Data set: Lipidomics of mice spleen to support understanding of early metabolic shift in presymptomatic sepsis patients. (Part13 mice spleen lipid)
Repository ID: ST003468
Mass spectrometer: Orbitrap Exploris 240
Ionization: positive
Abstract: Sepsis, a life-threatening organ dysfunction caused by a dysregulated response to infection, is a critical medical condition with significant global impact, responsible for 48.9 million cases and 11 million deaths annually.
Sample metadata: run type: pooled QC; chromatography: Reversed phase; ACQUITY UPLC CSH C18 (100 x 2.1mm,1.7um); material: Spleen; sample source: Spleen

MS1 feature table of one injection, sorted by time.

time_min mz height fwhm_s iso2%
5.10 1000.195 9.0e5 7 72
5.11 804.554 1.1e6 9 23
5.11 850.177 9.0e5 5 63
5.11 968.259 7.7e5 7 -
5.11 969.260 7.6e5 7 -
5.11 970.258 7.5e5 6 32
5.12 972.164 4.8e6 8 84
5.12 566.213 4.0e6 5 36
5.12 857.130 5.4e5 8 76
5.13 822.146 4.4e6 5 72
5.13 1028.227 1.5e6 7 81
5.13 878.203 1.1e6 5 66
5.13 852.230 9.5e5 11 68
5.13 892.261 5.4e5 12 77
5.14 429.373 7.6e5 5 -
5.15 840.575 1.3e6 5 18
5.15 729.285 6.4e5 4 21
5.15 908.293 5.5e5 6 -
5.16 595.137 4.2e6 5 42
5.16 672.220 1.4e6 4 50
5.16 700.252 1.1e6 6 49
5.16 728.284 8.5e5 5 -
5.16 655.194 7.9e5 5 -
5.17 552.197 3.1e6 7 30
5.17 577.217 6.4e5 5 38
5.19 535.170 5.9e6 6 31
5.19 814.559 1.5e6 6 14
5.19 517.160 1.1e6 6 26
5.19 854.211 7.6e5 5 64
5.19 910.274 6.2e5 5 58
5.19 797.533 5.2e5 5 -
5.20 778.537 7.4e5 7 -
5.21 982.313 8.4e5 5 71
5.22 926.249 6.4e6 6 79
5.22 672.454 5.8e5 11 -
5.23 955.283 5.4e5 5 59
5.26 714.214 1.1e6 6 44
5.26 707.112 8.3e5 5 73
5.26 728.229 6.3e5 6 -
5.27 678.507 6.2e5 8 -
5.27 729.230 4.9e5 5 -
5.28 224.128 9.8e5 35 -
5.28 651.146 5.6e5 3 -
5.29 738.305 2.2e6 5 52
5.29 668.177 9.3e5 5 -
5.31 780.553 1.5e6 6 18
5.31 667.177 1.0e6 6 -
5.32 745.154 5.8e6 5 52
5.32 822.147 7.8e5 6 53
5.32 829.106 7.4e5 5 -
5.32 655.104 4.9e5 5 -
5.33 788.196 2.6e6 5 -
5.33 673.167 2.3e6 7 -
5.33 674.166 2.0e6 5 14
5.33 764.106 1.1e6 5 -
5.34 462.147 2.2e6 7 -
5.34 763.545 5.7e5 7 -
5.36 701.559 2.3e6 6 13
5.36 773.532 8.5e5 5 -
5.37 790.560 2.2e6 6 -
5.39 730.245 1.2e6 7 -
5.39 732.244 6.7e5 6 -
5.40 930.246 8.7e5 7 -
5.41 804.553 2.1e6 11 16
5.41 854.209 9.3e5 5 -
5.41 696.255 6.6e5 7 -
5.41 225.043 6.0e5 9 -
5.41 973.258 5.7e5 3 -
5.42 808.512 2.1e6 6 -
5.42 955.243 1.7e6 6 -
5.42 910.271 9.6e5 5 47
5.42 721.256 7.2e5 5 -
5.42 677.197 5.5e5 6 -
5.42 239.095 5.3e5 7 -
5.44 712.291 7.5e6 5 41
5.44 445.120 4.9e6 6 20
5.44 671.182 4.4e6 5 -
5.44 672.179 4.3e6 5 -
5.44 577.126 4.0e6 5 40
5.44 691.173 3.9e6 5 46
5.44 726.305 3.2e6 7 40
5.44 299.062 2.8e6 7 -
5.44 956.244 1.8e6 6 -
5.44 934.128 1.5e6 5 59
5.44 610.184 1.5e6 5 -
5.44 285.010 1.3e6 6 -
5.44 359.028 1.3e6 5 -
5.44 655.220 1.2e6 5 -
5.44 711.268 1.1e6 6 -
5.44 519.138 1.1e6 5 -
5.44 1003.267 1.0e6 9 -
5.44 656.218 9.6e5 7 -
5.44 281.052 8.4e5 4 -
5.44 308.026 6.9e5 7 -
5.44 723.143 6.4e5 16 -
5.44 373.081 5.7e5 6 -
5.45 968.260 6.2e6 5 81
5.45 203.086 2.3e6 5 -
5.45 834.293 2.0e6 14 -
5.45 268.978 1.8e6 5 -
5.45 675.199 9.5e5 7 -
5.45 918.150 7.1e5 7 -
5.45 781.187 6.7e5 16 -
5.45 430.089 6.1e5 7 -
5.45 747.261 5.8e5 28 -
5.46 940.230 5.3e6 7 61
5.46 832.295 2.9e6 14 -
5.46 805.266 2.7e6 20 -
5.46 806.263 2.3e6 12 -
5.46 684.256 2.2e6 5 42
5.46 954.241 2.2e6 6 -
5.46 697.254 1.6e6 6 -
5.46 933.126 1.3e6 7 -
5.46 388.394 1.0e6 77 -
5.46 797.162 9.6e5 17 -
5.46 429.089 8.5e5 9 -
5.46 676.197 7.6e5 5 -
5.47 1000.267 1.6e6 7 -
5.47 684.454 1.4e6 5 -
5.47 819.281 1.2e6 11 -
5.47 704.523 1.1e6 16 -
5.47 729.302 9.6e5 5 -
5.47 919.153 8.3e5 6 -
5.48 1001.270 1.6e6 7 -
5.48 758.277 6.7e5 5 -
5.49 1002.268 1.7e6 7 -
5.49 667.176 6.9e5 6 -
5.49 1004.262 4.9e5 4 -
5.50 730.245 1.1e6 10 -
5.52 555.177 5.9e5 38 -
5.54 744.260 2.1e6 47 -
5.55 1028.226 1.4e6 6 84
5.55 1000.194 7.8e5 7 75
5.55 859.533 6.0e5 7 -
5.55 782.228 5.8e5 15 -
5.56 972.164 2.7e6 7 89
5.56 876.560 2.5e6 6 16
5.56 834.528 6.8e5 9 28
5.56 799.160 5.9e5 14 -
5.56 1034.799 5.8e5 5 -
5.56 707.168 4.9e5 9 -
5.57 804.227 7.4e6 6 58
5.57 767.135 6.3e6 6 57
5.57 783.110 5.8e6 6 61
5.57 745.154 5.3e6 6 58
5.57 741.195 3.8e6 7 55
5.57 517.903 1.9e6 6 -
5.57 727.143 1.4e6 5 60
5.58 754.538 3.3e6 7 12
5.58 896.166 8.4e5 9 79
5.59 788.197 1.2e6 5 -
5.64 926.251 3.2e6 6 80
5.65 788.269 5.1e6 5 61
5.67 759.204 8.1e5 7 -
5.68 917.151 2.3e6 7 -
5.68 919.149 2.1e6 7 -
5.68 672.165 1.2e6 16 55
5.68 921.149 5.5e5 6 -
5.69 933.127 2.8e6 7 83
5.69 878.161 2.4e6 6 50
5.69 938.213 5.7e5 7 -
5.70 954.243 4.7e6 7 71
5.70 877.160 2.6e6 7 -
5.70 640.232 8.3e5 7 47
5.70 939.212 7.2e5 6 -
5.71 918.149 2.1e6 6 -
5.71 1000.267 1.2e6 7 87
5.71 920.150 1.2e6 7 -
5.72 831.573 5.4e6 13 -
5.73 902.575 2.9e6 6 -
5.73 885.550 6.1e5 6 -
5.74 754.563 1.9e6 5 -
5.74 698.500 1.5e6 5 -
5.74 1029.226 8.6e5 6 -
5.74 726.531 6.5e5 6 -
5.75 812.524 1.2e6 5 -
5.75 818.240 6.6e5 7 85
5.75 852.554 5.6e5 7 -
5.75 1031.227 5.6e5 7 -
5.76 202.078 5.5e6 12 -
5.76 687.244 2.8e6 4 -
5.76 687.104 2.2e6 6 -
5.76 833.297 2.2e6 5 -
5.76 728.230 2.0e6 6 38
5.76 671.157 1.8e6 7 -
5.76 670.157 1.6e6 8 -
5.76 835.295 1.4e6 5 -
5.76 203.086 1.2e6 8 -
5.76 356.070 9.1e5 7 -
5.76 744.196 5.7e5 7 -
5.76 357.067 5.0e5 5 -
5.78 784.513 2.3e6 7 18
5.78 299.062 1.8e6 7 -
5.78 822.147 1.6e6 6 59
5.78 762.507 7.0e5 7 -
5.78 285.010 5.3e5 6 -
5.79 864.231 5.3e6 5 69
5.79 669.156 2.0e6 9 -
5.79 857.129 1.8e6 6 67
5.79 819.283 1.1e6 15 -
5.79 986.215 8.1e5 6 68
5.79 689.103 6.5e5 6 -
5.79 268.978 5.6e5 7 -
5.80 730.538 6.9e6 7 12
5.80 801.161 3.9e6 6 60
5.80 878.252 1.8e6 5 67
5.80 832.576 1.8e6 12 -
5.80 841.153 1.0e6 5 88
5.81 707.112 7.6e5 9 -
5.81 862.217 5.3e5 3 -
5.81 556.174 5.0e5 23 -
5.82 842.197 6.3e5 5 -
5.84 973.257 2.3e6 7 -
5.84 910.219 1.8e6 11 -
5.84 939.211 1.0e6 7 -
5.84 700.197 5.9e5 9 -
5.85 954.244 5.9e6 7 83
5.85 933.127 3.4e6 7 89
5.85 917.150 2.8e6 7 -
5.86 918.148 2.8e6 6 51
5.86 877.160 2.2e6 6 76
5.86 850.251 9.3e5 6 -
5.86 851.254 9.0e5 5 33
5.87 788.269 2.7e6 7 63
5.87 936.125 1.8e6 7 30
5.87 938.212 9.1e5 7 -
5.87 926.206 5.0e5 4 -
5.88 689.561 1.5e6 7 -
5.89 445.120 5.9e6 6 28
5.89 355.070 3.4e6 6 -
5.89 647.144 2.4e6 6 48
5.89 519.139 1.3e6 8 -
5.89 627.148 1.3e6 5 -
5.89 627.270 1.1e6 6 -
5.89 640.232 1.1e6 5 39
5.89 628.145 9.7e5 5 -
5.89 520.140 8.5e5 7 -
5.89 653.230 7.5e5 4 -
5.89 225.043 7.2e5 14 -
5.89 429.089 6.8e5 6 -
5.89 652.231 5.9e5 4 -
5.89 631.172 5.8e5 6 -
5.89 521.138 4.9e5 7 -
5.90 804.266 2.1e6 6 -
5.90 668.263 2.0e6 6 -
5.90 627.161 9.4e5 5 -
5.90 797.163 7.7e5 6 -
5.92 781.187 6.3e5 5 77
5.92 811.529 6.1e5 8 -
5.93 832.294 2.7e6 6 55
5.93 741.195 1.8e6 8 58
5.93 357.067 5.6e5 8 -
5.93 878.573 5.3e5 6 -
5.93 517.902 4.9e5 8 -
5.95 810.528 9.1e5 12 -
5.98 926.251 1.6e6 7 -
5.98 928.250 1.3e6 8 -
5.99 783.110 3.6e6 6 70
5.99 767.135 1.8e6 5 56
6.00 804.226 4.1e6 6 52
6.00 818.242 3.3e6 6 61
6.00 745.154 3.2e6 6 63
6.00 760.512 8.7e5 6 -
6.00 788.197 4.9e5 6 -
6.01 698.274 1.1e6 6 -
6.01 578.127 1.1e6 6 -
6.01 699.275 8.8e5 6 32
6.01 579.128 7.0e5 5 -
6.02 577.127 1.7e6 7 -
6.02 674.239 8.4e5 6 -
6.03 1001.269 9.4e5 8 -
6.03 896.166 5.3e5 10 -
6.05 972.164 2.7e6 7 84
6.05 1028.226 1.2e6 8 -
6.05 1000.268 8.4e5 8 -
6.05 1000.195 7.9e5 6 74
6.07 1029.228 1.3e6 7 57
6.08 744.260 2.3e6 18 -
6.08 670.157 5.6e5 3 -
6.09 723.142 2.8e6 4 66
6.09 856.586 1.1e6 14 -
6.09 746.261 9.7e5 16 -
6.09 563.074 9.5e5 3 -
6.10 579.105 1.5e6 3 -
6.12 788.522 3.2e6 6 -
6.14 864.266 5.3e6 8 -
6.14 266.999 2.3e6 7 -
6.15 281.051 3.9e6 8 -
6.15 430.089 3.5e6 4 -
6.15 859.247 2.9e6 8 -
6.15 463.130 2.7e6 8 -
6.16 429.089 6.7e6 7 -
6.16 853.335 5.4e6 7 -
6.16 297.083 3.8e6 7 -
6.16 389.112 3.1e6 6 -
6.16 248.059 3.0e6 8 -
6.16 227.449 2.9e6 7 -
6.16 415.037 2.7e6 8 -
6.16 901.262 2.6e6 9 -
6.16 212.809 2.5e6 7 -
6.16 283.031 2.5e6 5 -
6.16 212.559 2.3e6 8 -
6.18 212.566 6.4e6 8 -
6.18 308.026 4.8e6 8 -
6.18 212.816 4.1e6 7 -
6.18 836.230 3.6e6 5 -
6.18 227.022 3.3e6 6 -
6.18 341.017 3.1e6 8 -
6.18 227.452 2.9e6 7 -
6.18 866.267 2.8e6 11 -
6.18 213.315 2.6e6 8 -
6.18 876.264 2.2e6 7 -
6.18 212.688 1.9e6 5 -
6.19 225.043 5.7e6 8 -
6.19 223.064 4.3e6 8 -
6.19 903.262 2.0e6 8 -
6.19 212.937 1.5e6 8 -
6.20 835.231 4.1e6 7 -
6.20 503.108 3.5e6 8 -
6.20 213.065 3.4e6 8 -
6.20 431.086 1.6e6 4 -
6.21 239.095 1.6e6 5 -
6.22 911.312 4.8e6 10 -
6.22 447.118 2.8e6 6 -
6.27 655.248 1.2e6 4 -
6.27 718.538 7.9e5 10 -
6.28 654.247 1.6e6 4 -
6.28 762.180 1.3e6 7 -
6.29 519.139 5.8e6 5 27
6.29 609.189 3.3e6 5 36
6.29 582.472 1.9e6 7 -
6.29 656.195 9.9e5 6 -
6.29 670.157 5.6e5 5 -
6.30 709.168 1.7e6 6 -
6.30 669.155 8.0e5 5 -
6.30 610.238 5.3e5 4 -
6.32 475.003 1.6e6 6 -
6.32 769.141 1.3e6 6 58
6.32 667.178 5.3e5 5 -
6.33 723.143 6.4e6 8 63
6.33 728.231 4.9e6 5 -
6.33 729.230 3.7e6 4 -
6.33 580.106 2.9e6 5 26
6.33 771.279 5.9e5 3 -
6.33 770.280 5.1e5 3 -
6.34 563.074 5.2e6 6 39
6.34 579.106 4.2e6 6 -
6.34 707.169 3.4e6 7 -
6.34 655.195 1.4e6 6 -
6.34 727.235 1.3e6 6 -
6.34 716.229 9.0e5 6 -
6.34 476.004 8.5e5 5 -
6.34 758.559 8.2e5 6 -
6.34 808.576 7.8e5 7 -
6.34 657.194 7.4e5 3 -
6.34 596.222 7.3e5 16 -
6.34 704.293 6.0e5 5 -
6.35 969.261 3.6e6 7 48
6.35 801.161 2.9e6 6 -
6.35 758.276 2.5e6 6 49
6.35 710.168 8.0e5 6 -
6.35 360.363 7.1e5 17 -
6.35 477.002 5.6e5 5 -
6.35 924.270 5.3e5 5 -
6.36 820.173 6.9e6 6 45
6.36 729.122 2.2e6 6 53
6.36 763.181 5.8e5 8 -
6.36 805.159 5.4e5 12 -
6.37 857.129 1.5e6 11 69
6.37 804.551 1.3e6 6 -
6.37 740.547 1.1e6 7 -
6.37 629.193 1.0e6 5 -
6.37 954.241 9.9e5 7 -
6.37 877.160 9.7e5 7 72
6.37 927.252 9.1e5 8 -
6.37 918.151 5.1e5 5 -
6.38 968.260 3.8e6 7 -
6.38 803.161 1.8e6 6 -
6.38 628.192 1.5e6 3 -
6.38 769.556 1.2e6 7 -
6.38 926.253 9.1e5 8 -
6.38 681.472 8.0e5 7 -
6.38 630.189 7.8e5 5 -
6.38 935.125 6.9e5 7 -
6.38 933.127 6.2e5 6 -
6.39 940.228 2.2e6 9 73
6.39 841.154 1.6e6 11 81
6.40 726.531 1.5e6 6 12
6.40 956.244 8.9e5 6 -
6.40 934.128 6.0e5 6 -
6.40 928.251 5.2e5 9 -
6.41 986.216 3.5e6 12 85
6.41 768.553 2.1e6 8 -
6.41 730.208 2.0e6 6 60
6.41 911.219 7.8e5 12 -
6.41 1042.280 7.0e5 10 -
6.42 648.254 1.2e6 5 35
6.42 450.431 9.3e5 6 -
6.43 714.508 5.3e5 6 -
6.46 864.228 6.4e6 11 64
